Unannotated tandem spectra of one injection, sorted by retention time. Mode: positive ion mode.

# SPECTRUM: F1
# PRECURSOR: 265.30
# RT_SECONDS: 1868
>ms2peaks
256.2961:100
115.9636:98
115.9591:95
256.2916:64
202.8692:62
215.8891:58
57.0681:56
143.0816:53
215.8850:52
239.0477:51
57.0660:51
109.0989:50
117.9601:47
241.1556:45
END

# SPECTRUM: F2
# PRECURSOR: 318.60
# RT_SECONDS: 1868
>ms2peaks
312.3576:100
312.3650:99
313.3633:31
313.3583:20
267.0830:16
267.0876:11
315.2299:10
60.0796:10
57.0681:9
315.2249:8
95.0838:7
60.0774:7
196.0744:6
196.0784:6
END

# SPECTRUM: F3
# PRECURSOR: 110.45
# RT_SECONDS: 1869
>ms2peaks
57.9336:100
59.9295:38
62.9288:17
58.0641:9
98.9597:7
59.0718:5
83.9374:4
72.9356:3
55.9348:3
64.9256:3
61.9271:3
71.9272:3
55.9327:3
END

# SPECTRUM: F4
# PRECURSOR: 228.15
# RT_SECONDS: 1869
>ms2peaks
91.0521:100
93.0686:98
77.0357:96
105.0676:93
119.0850:91
55.0521:89
77.0382:88
57.0692:86
55.0542:86
81.0697:86
115.9606:82
119.0804:77
143.0816:70
79.0523:68
END

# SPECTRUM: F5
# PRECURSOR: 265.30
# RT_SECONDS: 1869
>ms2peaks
115.9636:100
256.3006:81
241.1578:76
202.8672:60
256.2961:59
107.0832:53
241.1535:51
256.2893:50
202.8632:49
57.0703:49
117.9586:46
133.0990:45
57.0681:45
215.8850:44
END

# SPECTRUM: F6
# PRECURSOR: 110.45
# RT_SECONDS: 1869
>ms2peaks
57.9336:100
59.9295:34
62.9277:19
58.0641:11
98.9598:9
59.0718:6
72.9356:4
64.9268:4
77.0370:3
91.0535:3
71.9284:3
83.9375:3
END

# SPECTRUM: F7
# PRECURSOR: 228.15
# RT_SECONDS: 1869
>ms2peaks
93.0686:100
55.0542:91
91.0535:78
77.0370:74
119.0835:74
105.0705:72
105.0662:68
115.9621:68
145.0988:65
79.0511:63
93.0659:62
57.0703:61
115.9651:60
115.9591:59
END

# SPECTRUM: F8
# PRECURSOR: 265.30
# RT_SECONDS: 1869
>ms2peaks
115.9621:100
115.9651:91
256.2984:91
241.1600:77
57.0703:66
202.8692:61
256.3029:58
117.9556:53
159.1146:48
143.0833:44
119.0851:43
257.2274:43
259.1652:43
259.1697:42
END

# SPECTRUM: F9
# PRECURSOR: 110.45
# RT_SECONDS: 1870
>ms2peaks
57.9336:100
59.9295:31
62.9277:21
98.9612:8
58.0630:8
59.0718:6
72.9356:4
91.0522:4
64.9268:4
83.9362:4
71.9284:3
100.9557:3
END

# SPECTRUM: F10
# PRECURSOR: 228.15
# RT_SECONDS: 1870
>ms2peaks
55.0542:100
77.0382:92
55.0521:87
93.0686:87
79.0523:82
115.9636:82
202.8652:81
57.0681:81
105.0691:78
115.9606:76
91.0522:71
119.0835:67
119.0866:67
133.1006:59
END

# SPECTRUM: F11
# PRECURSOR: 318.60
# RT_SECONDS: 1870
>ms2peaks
312.3601:100
312.3676:64
313.3633:25
313.3708:20
315.2250:12
312.3824:8
60.0796:8
57.0692:7
60.0774:6
315.2350:6
267.0854:6
315.2175:6
164.8680:5
267.0808:4
END

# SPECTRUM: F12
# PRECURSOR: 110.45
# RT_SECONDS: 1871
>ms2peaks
57.9336:100
59.9295:34
62.9277:17
58.0641:10
98.9597:7
91.0535:5
59.0729:5
65.0377:5
72.9356:4
83.9362:4
64.9267:4
61.9272:3
END

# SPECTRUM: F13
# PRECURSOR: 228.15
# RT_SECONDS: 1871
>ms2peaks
55.0542:100
119.0835:89
105.0691:74
57.0692:68
77.0370:66
79.0536:66
91.0535:64
91.0508:63
115.9621:61
93.0686:57
202.8692:55
67.0525:55
74.9346:54
107.0469:52
END

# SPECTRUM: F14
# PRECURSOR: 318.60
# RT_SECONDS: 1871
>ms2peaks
312.3625:100
312.3576:93
313.3608:23
313.3707:18
60.0796:12
315.2225:11
315.2274:11
313.3757:10
60.0818:7
57.0692:7
206.9709:6
71.0843:6
57.0671:5
267.0807:5
END

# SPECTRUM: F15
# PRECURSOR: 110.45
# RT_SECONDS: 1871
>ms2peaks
57.9336:100
59.9295:35
62.9277:17
98.9597:8
58.0641:8
65.0377:7
91.0535:6
72.9356:5
59.0718:5
61.9260:4
83.9362:4
64.9256:3
77.0382:3
71.9272:3
END

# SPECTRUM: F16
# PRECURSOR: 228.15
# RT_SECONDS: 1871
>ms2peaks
57.0681:100
115.9621:99
55.0542:91
77.0370:90
91.0521:89
119.0820:84
93.0686:81
105.0676:78
105.0648:72
79.0523:68
55.0521:67
159.1164:60
67.0536:58
202.8672:58
END

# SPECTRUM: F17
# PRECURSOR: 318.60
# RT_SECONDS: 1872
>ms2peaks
312.3576:100
313.3633:22
313.3683:22
313.3558:12
60.0796:11
315.2249:11
60.0818:9
206.9709:9
57.0703:9
314.3656:9
315.2324:9
206.9629:8
312.3799:7
206.9669:6
END

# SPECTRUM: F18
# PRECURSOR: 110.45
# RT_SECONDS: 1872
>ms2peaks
57.9337:100
59.9296:34
62.9277:18
65.0377:11
58.0641:9
98.9598:9
91.0522:8
59.0719:6
72.9356:5
64.9257:4
83.9375:4
61.9261:4
77.0370:3
71.9284:3
END

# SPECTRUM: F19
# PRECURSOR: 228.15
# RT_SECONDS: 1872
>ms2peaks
105.0677:100
77.0383:98
115.9607:98
55.0532:96
91.0549:96
79.0524:93
93.0687:90
57.0682:90
119.0852:90
202.8674:79
145.0989:78
93.0660:71
81.0672:66
67.0548:61
END

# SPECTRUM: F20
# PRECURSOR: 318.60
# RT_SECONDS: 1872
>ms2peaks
312.3653:100
313.3661:22
313.3611:21
313.3710:20
206.9671:13
60.0786:13
315.2278:11
57.0682:10
315.2327:10
206.9731:9
312.3430:7
206.9630:7
91.0522:7
208.9653:6
END

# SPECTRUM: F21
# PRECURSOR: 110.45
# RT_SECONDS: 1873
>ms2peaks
57.9337:100
59.9296:32
62.9277:20
65.0377:12
91.0536:12
58.0641:9
98.9612:8
59.0719:5
72.9356:4
83.9362:4
64.9268:4
77.0358:3
55.9327:3
END

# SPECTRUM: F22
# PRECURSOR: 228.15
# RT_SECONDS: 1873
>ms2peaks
77.0383:100
57.0693:99
105.0677:86
55.0532:85
93.0673:84
119.0836:83
79.0524:79
91.0522:78
159.1130:71
115.9622:70
93.0714:66
95.0839:66
81.0698:65
74.9346:64
END

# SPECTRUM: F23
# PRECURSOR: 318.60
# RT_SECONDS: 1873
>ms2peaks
312.3604:100
313.3636:27
313.3586:26
312.3480:24
206.9671:16
206.9630:10
60.0786:10
315.2178:8
60.0807:8
208.9714:7
208.9613:7
219.9867:7
315.2302:6
71.0844:5
END

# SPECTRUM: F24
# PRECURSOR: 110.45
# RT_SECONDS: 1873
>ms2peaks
57.9337:100
59.9296:33
62.9278:19
65.0377:14
91.0536:13
58.0631:9
98.9599:7
59.0709:5
72.9357:5
71.9296:4
83.9363:4
61.9261:4
64.9257:4
55.9328:3
END

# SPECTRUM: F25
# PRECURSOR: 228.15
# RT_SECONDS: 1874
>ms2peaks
57.0682:100
77.0383:83
93.0687:79
115.9623:74
55.0532:68
91.0523:63
74.9347:62
107.0471:58
105.0707:55
115.9592:54
202.8675:54
119.0852:52
81.0673:51
91.0550:47
END

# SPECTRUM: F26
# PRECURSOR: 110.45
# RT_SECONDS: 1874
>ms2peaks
57.9337:100
59.9296:33
62.9278:19
65.0377:14
91.0536:14
98.9599:9
58.0641:9
59.0709:5
64.9257:4
83.9363:4
72.9357:4
61.9261:4
71.9273:4
77.0371:3
END

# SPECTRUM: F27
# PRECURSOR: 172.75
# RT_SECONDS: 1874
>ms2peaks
62.9278:100
126.9666:57
64.9257:50
91.0536:47
55.0532:42
98.9613:40
98.9585:38
57.9348:34
135.0417:32
107.0456:32
105.0664:31
57.0693:29
67.9337:28
57.9326:28
END

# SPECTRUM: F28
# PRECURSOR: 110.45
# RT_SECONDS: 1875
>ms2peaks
57.9337:100
59.9296:34
62.9277:18
65.0377:13
91.0536:10
58.0641:9
98.9598:9
59.0719:5
72.9357:5
83.9363:4
64.9257:4
55.9338:3
61.9272:3
END

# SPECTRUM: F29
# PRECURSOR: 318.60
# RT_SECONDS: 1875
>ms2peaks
312.3604:100
312.3554:63
313.3661:22
60.0786:14
206.9691:12
313.3561:11
206.9631:8
314.3659:6
313.3785:6
219.9867:5
208.9633:5
315.2303:5
208.9572:5
57.0682:4
END

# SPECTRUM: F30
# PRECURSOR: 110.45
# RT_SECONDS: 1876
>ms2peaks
57.9337:100
59.9296:34
62.9277:19
65.0377:11
91.0522:10
98.9598:9
58.0631:9
59.0719:6
64.9257:5
83.9363:4
72.9357:4
61.9261:3
55.9328:3
END

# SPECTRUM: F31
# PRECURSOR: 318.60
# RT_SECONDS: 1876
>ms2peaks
312.3604:100
313.3611:29
312.3455:13
313.3810:11
206.9711:10
60.0786:10
206.9671:10
60.0807:7
208.9714:7
60.0829:7
315.2303:6
315.2228:6
57.0682:6
208.9674:6
END

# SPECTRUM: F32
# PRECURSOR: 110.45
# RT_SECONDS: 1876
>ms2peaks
57.9337:100
59.9296:33
62.9277:17
58.0641:10
98.9599:8
91.0522:7
65.0377:7
59.0730:5
72.9357:5
59.0708:4
64.9257:4
83.9363:3
61.9261:3
77.0371:3
END

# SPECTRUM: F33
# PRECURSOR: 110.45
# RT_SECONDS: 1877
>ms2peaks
57.9337:100
59.9296:33
62.9277:20
58.0641:11
98.9599:8
91.0522:7
65.0366:7
59.0719:5
83.9375:4
72.9357:4
64.9257:4
61.9261:3
END

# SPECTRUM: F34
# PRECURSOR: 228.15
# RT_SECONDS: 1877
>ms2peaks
57.0682:100
55.0532:97
77.0371:91
93.0687:90
115.9607:74
79.0537:67
119.0837:66
91.0536:60
120.0554:52
133.1007:51
202.8654:50
155.0695:48
95.0853:47
111.0417:45
END

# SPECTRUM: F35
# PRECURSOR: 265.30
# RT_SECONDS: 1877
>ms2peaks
241.1581:100
115.9607:92
259.1655:84
256.2941:67
259.1722:64
115.9668:54
57.0682:53
255.1738:47
206.9691:47
255.1693:43
202.8634:43
117.9603:42
259.1768:42
215.8894:40
END

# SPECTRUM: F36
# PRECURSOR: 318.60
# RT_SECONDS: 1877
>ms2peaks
312.3579:100
312.3654:96
313.3636:32
313.3586:24
312.3778:17
313.3736:13
60.0786:13
206.9631:12
206.9691:10
115.9652:6
315.2278:6
315.2328:6
208.9633:6
57.0671:5
END

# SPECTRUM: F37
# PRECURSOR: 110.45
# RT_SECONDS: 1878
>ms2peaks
57.9337:100
59.9296:41
62.9278:18
58.0642:10
98.9613:8
65.0378:6
91.0523:5
72.9369:5
59.0719:5
64.9268:4
61.9261:4
83.9376:4
77.0371:3
83.9350:3
END

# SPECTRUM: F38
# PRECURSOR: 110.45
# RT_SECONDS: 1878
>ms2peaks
57.9337:100
59.9296:36
62.9278:19
58.0642:10
98.9613:8
91.0523:5
59.0719:5
65.0366:4
64.9257:4
72.9357:4
83.9350:4
100.9544:3
END

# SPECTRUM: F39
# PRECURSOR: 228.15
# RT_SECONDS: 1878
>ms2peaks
57.0682:100
93.0674:96
115.9623:89
55.0533:87
77.0383:86
91.0536:84
105.0678:67
67.0526:59
79.0537:56
120.0524:55
202.8635:54
202.8675:53
119.0822:53
137.9629:50
END

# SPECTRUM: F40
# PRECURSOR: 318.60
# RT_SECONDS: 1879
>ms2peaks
312.3605:100
312.3531:69
313.3637:44
313.3712:30
313.3563:17
60.0808:13
57.0693:12
206.9672:11
60.0786:10
314.3611:10
313.3787:9
315.2279:8
315.2229:8
219.9889:7
END

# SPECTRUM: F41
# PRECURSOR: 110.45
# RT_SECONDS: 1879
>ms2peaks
57.9337:100
59.9296:41
62.9277:19
58.0641:11
98.9599:8
59.0719:7
65.0377:5
64.9268:4
72.9357:4
91.0536:4
83.9363:4
77.0371:3
61.9261:3
END

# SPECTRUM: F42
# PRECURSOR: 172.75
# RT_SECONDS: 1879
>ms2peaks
62.9277:100
126.9665:51
64.9268:50
91.0523:44
98.9599:39
55.0532:34
135.0433:31
64.9291:31
107.0470:31
105.0692:31
57.0693:30
67.9325:25
57.9326:24
119.0821:23
END

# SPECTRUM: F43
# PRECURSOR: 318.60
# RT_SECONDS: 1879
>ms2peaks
312.3604:100
312.3679:77
313.3636:37
313.3736:24
313.3686:24
313.3537:15
60.0786:13
60.0807:11
315.2303:8
315.2228:8
57.0682:6
315.2378:6
57.0714:6
109.0976:6
END

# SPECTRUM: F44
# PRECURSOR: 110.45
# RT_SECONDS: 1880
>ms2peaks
57.9337:100
59.9296:35
62.9277:20
58.0641:9
98.9599:8
59.0719:5
64.9257:4
91.0523:4
83.9376:4
72.9357:4
61.9272:3
65.0366:3
55.9338:3
83.9350:3
END

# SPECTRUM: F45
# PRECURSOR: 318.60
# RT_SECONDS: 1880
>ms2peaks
312.3604:100
312.3679:59
313.3711:26
313.3636:24
313.3587:20
60.0807:9
315.2203:8
60.0775:7
315.2328:6
57.0693:6
164.8699:6
313.3761:6
95.0826:4
115.9622:4
END

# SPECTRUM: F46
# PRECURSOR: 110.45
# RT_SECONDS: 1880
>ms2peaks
57.9338:100
59.9296:35
62.9278:19
58.0642:9
98.9586:6
98.9613:6
59.0720:5
72.9357:4
91.0523:4
64.9258:4
83.9351:3
61.9273:3
71.9273:3
END

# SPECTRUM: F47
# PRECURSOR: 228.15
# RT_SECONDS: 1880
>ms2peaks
81.0686:100
57.0693:97
115.9623:87
77.0359:87
93.0688:82
74.9347:72
79.0537:72
105.0679:70
67.0526:68
119.0838:67
55.0168:66
55.0543:63
202.8677:63
91.0523:60
END

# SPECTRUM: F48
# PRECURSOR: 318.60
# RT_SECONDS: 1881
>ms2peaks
312.3607:100
313.3640:23
313.3590:23
313.3689:16
312.3756:15
313.3739:14
315.2206:12
60.0797:12
315.2256:8
164.8701:7
152.0583:6
69.0678:6
315.2356:6
60.0765:6
END

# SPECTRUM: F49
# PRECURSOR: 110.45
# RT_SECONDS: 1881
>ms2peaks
57.9338:100
59.9296:33
62.9278:19
58.0642:7
98.9613:7
59.0709:4
72.9357:4
83.9363:4
64.9269:3
91.0537:3
61.9273:3
77.0371:3
END

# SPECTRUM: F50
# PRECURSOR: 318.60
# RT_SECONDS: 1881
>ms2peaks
312.3607:100
312.3657:61
313.3615:23
312.3756:15
313.3664:13
313.3714:12
60.0797:10
315.2231:8
315.2331:8
315.2181:7
315.2281:7
313.3764:6
316.2260:5
57.0693:5
END

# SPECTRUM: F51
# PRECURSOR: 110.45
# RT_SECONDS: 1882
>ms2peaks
57.9337:100
59.9296:34
62.9289:18
58.0642:11
98.9599:8
59.0709:5
59.0730:4
72.9357:4
83.9363:4
64.9257:4
61.9261:4
65.0366:3
77.0371:3
END

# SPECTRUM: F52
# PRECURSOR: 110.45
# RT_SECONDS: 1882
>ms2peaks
57.9337:100
59.9296:32
62.9278:18
58.0642:8
98.9599:8
64.9257:4
59.0719:4
91.0536:4
72.9357:3
61.9261:3
83.9363:3
END

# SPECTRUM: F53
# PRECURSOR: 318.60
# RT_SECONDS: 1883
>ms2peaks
312.3606:100
313.3638:30
312.3730:30
313.3687:27
315.2254:19
313.3563:11
81.0685:10
60.0797:8
57.0682:6
315.2404:6
105.0678:5
313.3488:5
315.2205:5
314.3636:5
END

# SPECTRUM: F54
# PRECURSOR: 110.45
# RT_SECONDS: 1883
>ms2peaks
57.9337:100
59.9296:39
62.9278:20
98.9599:8
58.0641:7
59.0719:4
77.0371:4
83.9376:4
64.9257:4
72.9357:4
91.0523:4
61.9261:4
END

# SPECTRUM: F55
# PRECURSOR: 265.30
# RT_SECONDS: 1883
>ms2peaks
115.9607:100
223.1464:86
256.2987:84
115.9638:79
74.9359:66
57.0682:61
215.8853:61
223.1506:52
145.1024:51
117.9573:51
257.2233:50
202.8675:48
126.9650:47
155.0836:45
END

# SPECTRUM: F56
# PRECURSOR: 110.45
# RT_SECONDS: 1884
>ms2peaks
57.9337:100
59.9296:36
62.9278:18
98.9613:7
58.0641:6
59.0730:4
83.9363:4
64.9257:4
91.0536:4
72.9357:4
77.0371:3
END

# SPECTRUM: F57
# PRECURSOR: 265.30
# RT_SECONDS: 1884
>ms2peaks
115.9623:100
223.1485:94
256.2987:74
249.1614:60
223.1422:59
126.9666:59
256.3032:59
183.1172:56
181.0996:54
249.1703:53
55.0178:52
202.8675:51
193.1000:51
169.1023:50
END

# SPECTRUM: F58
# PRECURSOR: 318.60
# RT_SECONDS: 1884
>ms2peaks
312.3630:100
312.3580:98
312.3704:48
313.3612:26
313.3687:23
312.3779:18
315.2254:13
313.3737:12
60.0808:9
60.0786:9
57.0682:8
315.2354:7
316.2282:7
71.0844:7
END

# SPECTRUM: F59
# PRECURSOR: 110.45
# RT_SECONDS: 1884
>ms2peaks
57.9337:100
59.9296:32
62.9288:19
98.9598:8
58.0641:7
72.9357:4
77.0358:4
83.9363:4
64.9257:4
91.0536:4
61.9261:4
100.9543:3
55.9328:3
END

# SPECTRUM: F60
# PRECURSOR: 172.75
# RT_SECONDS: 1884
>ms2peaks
143.0834:100
128.0604:65
129.0680:27
131.0838:18
105.0692:17
142.0743:17
91.0522:17
115.0524:15
141.0670:15
145.0989:14
62.9277:14
157.0988:14
144.0877:13
119.0836:11
END

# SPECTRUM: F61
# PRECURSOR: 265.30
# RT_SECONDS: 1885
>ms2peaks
223.1463:100
223.1505:96
249.1635:83
126.9665:64
155.0835:63
115.9637:60
197.1298:59
256.3008:58
256.2964:56
169.0986:56
181.0976:55
223.1547:55
207.1166:53
193.0999:51
END

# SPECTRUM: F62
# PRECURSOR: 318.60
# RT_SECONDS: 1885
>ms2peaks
312.3579:100
312.3505:42
313.3661:35
60.0786:19
315.2228:14
313.3735:14
315.2303:12
315.2178:9
60.0807:7
57.0682:7
316.2256:6
316.2356:5
315.2377:4
314.3610:4
END

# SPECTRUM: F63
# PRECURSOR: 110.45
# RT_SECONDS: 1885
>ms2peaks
57.9337:100
59.9296:35
62.9277:22
98.9612:7
58.0631:6
77.0370:6
91.0522:5
64.9268:4
61.9261:4
72.9357:4
79.0524:4
59.0719:3
100.9557:3
51.0226:3
END

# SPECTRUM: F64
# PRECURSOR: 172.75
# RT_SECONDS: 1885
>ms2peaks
143.0834:100
128.0604:66
129.0680:28
142.0759:18
131.0838:16
115.0524:15
105.0677:15
145.0989:14
91.0536:13
141.0687:13
157.0971:12
144.0877:12
62.9277:10
119.0836:9
END

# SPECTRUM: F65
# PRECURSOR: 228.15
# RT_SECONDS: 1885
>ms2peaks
169.0986:100
55.0168:99
225.1620:93
183.1153:60
155.0835:57
143.0834:46
181.0976:32
199.1474:28
197.1317:26
199.1434:24
81.0685:24
193.0999:23
207.1146:21
159.1148:20
END

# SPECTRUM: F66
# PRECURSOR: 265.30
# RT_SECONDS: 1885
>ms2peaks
249.1591:100
249.1635:92
223.1442:87
181.0995:56
155.0835:56
239.1782:55
126.9649:54
169.0986:52
193.0980:50
193.0999:50
115.9622:50
207.1125:43
207.1186:43
183.1134:40
END

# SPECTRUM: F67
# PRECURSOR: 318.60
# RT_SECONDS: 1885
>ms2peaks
312.3604:100
313.3686:29
313.3636:25
312.3777:18
313.3735:16
315.2253:14
60.0796:10
316.2356:10
313.3537:10
315.2203:9
313.3810:7
315.2427:5
95.0826:5
315.2153:5
END

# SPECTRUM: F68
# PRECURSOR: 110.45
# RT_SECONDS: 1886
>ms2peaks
57.9337:100
59.9296:35
62.9278:18
98.9599:8
91.0523:6
77.0371:6
58.0642:5
91.0550:5
64.9257:4
72.9357:4
59.0719:4
61.9261:4
83.9363:3
END

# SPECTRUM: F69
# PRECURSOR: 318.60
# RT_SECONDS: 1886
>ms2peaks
312.3630:100
312.3581:85
313.3687:36
313.3637:21
313.3737:15
315.2279:15
315.2205:14
315.2329:13
316.2332:8
315.2404:8
60.0797:7
164.8700:7
268.2640:7
80.0203:5
END

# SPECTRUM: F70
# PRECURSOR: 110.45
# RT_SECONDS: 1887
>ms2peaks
57.9337:100
59.9296:38
62.9278:18
77.0383:8
91.0536:7
98.9613:7
58.0642:4
72.9369:4
51.0226:4
83.9363:4
64.9257:4
61.9261:3
105.0692:3
END

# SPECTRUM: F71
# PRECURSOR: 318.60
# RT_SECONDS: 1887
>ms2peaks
312.3605:100
312.3705:41
313.3613:24
315.2254:24
313.3687:23
315.2379:18
313.3563:13
315.2180:10
60.0797:8
312.3829:8
60.0775:6
315.2429:6
162.1003:5
316.2307:5
END

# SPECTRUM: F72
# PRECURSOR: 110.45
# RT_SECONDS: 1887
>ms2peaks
57.9337:100
59.9296:37
62.9289:20
98.9599:8
77.0371:7
91.0536:7
51.0216:5
58.0641:4
72.9357:4
64.9246:4
105.0678:4
65.0377:4
100.9558:4
61.9272:4
END

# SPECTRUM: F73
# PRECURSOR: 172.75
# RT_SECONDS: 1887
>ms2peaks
143.0835:100
128.0604:54
129.0680:21
142.0760:15
145.0990:13
157.0989:13
105.0678:13
131.0823:12
131.0855:12
144.0894:12
141.0670:12
115.0524:11
91.0536:10
158.1052:8
END

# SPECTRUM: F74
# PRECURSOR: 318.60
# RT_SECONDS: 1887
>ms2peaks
312.3604:100
312.3481:32
313.3612:25
315.2253:25
315.2303:20
313.3562:16
313.3736:9
60.0797:8
57.0682:7
316.2357:6
316.2307:6
316.2207:6
311.1978:5
155.0836:5
END

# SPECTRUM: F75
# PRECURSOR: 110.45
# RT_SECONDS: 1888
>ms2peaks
57.9337:100
59.9296:32
62.9277:20
98.9599:9
77.0371:7
91.0523:6
58.0631:5
83.9363:4
72.9357:4
64.9257:4
51.0226:3
61.9261:3
105.0678:3
END

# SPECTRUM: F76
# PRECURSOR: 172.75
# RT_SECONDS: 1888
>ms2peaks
143.0835:100
128.0604:59
129.0680:24
142.0760:16
145.0990:15
131.0823:14
141.0687:14
105.0678:14
157.0989:13
144.0894:13
115.0524:13
91.0523:11
119.0837:9
158.1070:7
END

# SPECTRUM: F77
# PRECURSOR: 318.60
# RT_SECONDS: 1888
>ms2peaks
312.3629:100
315.2328:32
313.3637:29
315.2278:23
315.2204:21
312.3803:13
315.2403:12
316.2307:9
313.3761:8
60.0797:8
80.0228:7
115.9638:6
315.2453:6
314.3635:6
END

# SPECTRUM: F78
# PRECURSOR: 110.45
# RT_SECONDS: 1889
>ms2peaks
57.9337:100
59.9296:33
62.9278:19
98.9599:7
91.0536:7
77.0371:7
64.9257:4
51.0216:4
83.9363:4
58.0642:4
72.9357:3
61.9261:3
END

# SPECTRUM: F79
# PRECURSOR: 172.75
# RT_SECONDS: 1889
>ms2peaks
143.0835:100
128.0605:58
129.0681:27
142.0760:15
131.0839:15
157.0989:14
105.0692:14
141.0688:13
145.0990:13
144.0878:13
115.0525:13
91.0536:11
119.0837:9
158.1070:8
END

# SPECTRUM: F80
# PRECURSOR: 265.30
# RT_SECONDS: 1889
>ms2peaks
223.1465:100
249.1615:98
126.9650:58
193.1000:58
193.0961:48
183.1135:48
181.0977:47
169.1005:46
225.1622:45
197.1299:43
155.0836:43
239.1762:42
183.1173:42
207.1167:41
END

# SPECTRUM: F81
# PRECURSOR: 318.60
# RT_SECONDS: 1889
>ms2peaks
312.3581:100
315.2255:22
313.3638:22
312.3755:20
315.2354:18
313.3787:12
315.2429:12
60.0808:10
316.2283:9
60.0786:8
98.9836:6
80.0228:6
315.2155:5
80.0203:5
END

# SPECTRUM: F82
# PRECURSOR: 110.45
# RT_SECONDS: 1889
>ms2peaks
57.9337:100
59.9296:36
62.9289:21
98.9599:9
77.0383:8
91.0523:7
58.0642:7
79.0537:4
64.9257:4
61.9272:4
83.9376:4
72.9357:4
51.0206:3
105.0692:3
END

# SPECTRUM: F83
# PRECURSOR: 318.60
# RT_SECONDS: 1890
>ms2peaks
312.3606:100
312.3556:87
315.2255:33
313.3638:32
315.2329:20
313.3563:19
313.3712:16
315.2404:14
60.0797:13
313.3787:12
80.0228:10
315.2155:8
316.2332:8
316.2258:7
END

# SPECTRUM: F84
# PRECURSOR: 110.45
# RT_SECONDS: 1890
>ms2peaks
57.9337:100
59.9296:30
62.9277:17
98.9599:8
91.0536:6
77.0383:5
64.9257:4
83.9350:4
58.0631:4
51.0216:3
79.0524:3
72.9357:3
61.9272:3
END

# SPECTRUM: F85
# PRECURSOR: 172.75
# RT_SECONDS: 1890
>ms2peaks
143.0834:100
128.0604:65
129.0680:26
142.0760:18
105.0678:17
131.0838:16
157.0988:16
145.0989:15
115.0524:14
141.0687:13
91.0536:12
144.0894:12
158.1052:9
62.9277:9
END

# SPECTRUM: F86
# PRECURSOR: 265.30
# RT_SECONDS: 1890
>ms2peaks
223.1443:100
223.1485:92
249.1636:90
169.0968:58
223.1526:55
126.9665:53
155.0835:50
225.1642:43
225.1579:43
155.0870:42
239.1804:41
193.1019:40
193.0980:39
98.9585:38
END

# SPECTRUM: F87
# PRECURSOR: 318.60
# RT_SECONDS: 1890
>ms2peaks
312.3629:100
315.2203:27
315.2303:25
313.3636:25
315.2253:25
313.3736:17
315.2403:14
60.0786:10
316.2381:9
316.2331:9
313.3785:8
60.0807:8
57.0693:7
80.0202:6
END

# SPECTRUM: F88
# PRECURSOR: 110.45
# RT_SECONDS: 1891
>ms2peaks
57.9337:100
59.9296:39
62.9277:20
98.9599:8
91.0549:6
58.0641:5
77.0383:5
77.0358:4
64.9257:4
83.9363:4
61.9272:4
59.0719:4
72.9357:3
79.0524:3
END

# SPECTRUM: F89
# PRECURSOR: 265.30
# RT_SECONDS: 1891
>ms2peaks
223.1464:100
249.1636:70
249.1591:64
183.1153:51
225.1621:51
169.1004:46
115.9622:42
181.1014:39
197.1278:38
193.0999:37
207.1126:36
126.9665:35
239.1782:35
155.0870:33
END

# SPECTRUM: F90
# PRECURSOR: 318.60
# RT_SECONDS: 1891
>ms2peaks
312.3629:100
315.2228:25
313.3636:23
315.2303:23
315.2353:15
316.2231:9
80.0202:7
316.2331:7
315.2403:7
60.0775:7
57.0682:6
313.3785:6
57.0661:6
314.3635:5
END

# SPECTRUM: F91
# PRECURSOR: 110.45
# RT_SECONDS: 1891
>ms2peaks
57.9337:100
59.9296:31
62.9277:17
98.9598:7
91.0522:6
77.0370:5
58.0641:5
64.9257:4
61.9261:3
59.0719:3
83.9350:3
65.0366:3
72.9357:3
END

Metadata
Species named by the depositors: Water
Sample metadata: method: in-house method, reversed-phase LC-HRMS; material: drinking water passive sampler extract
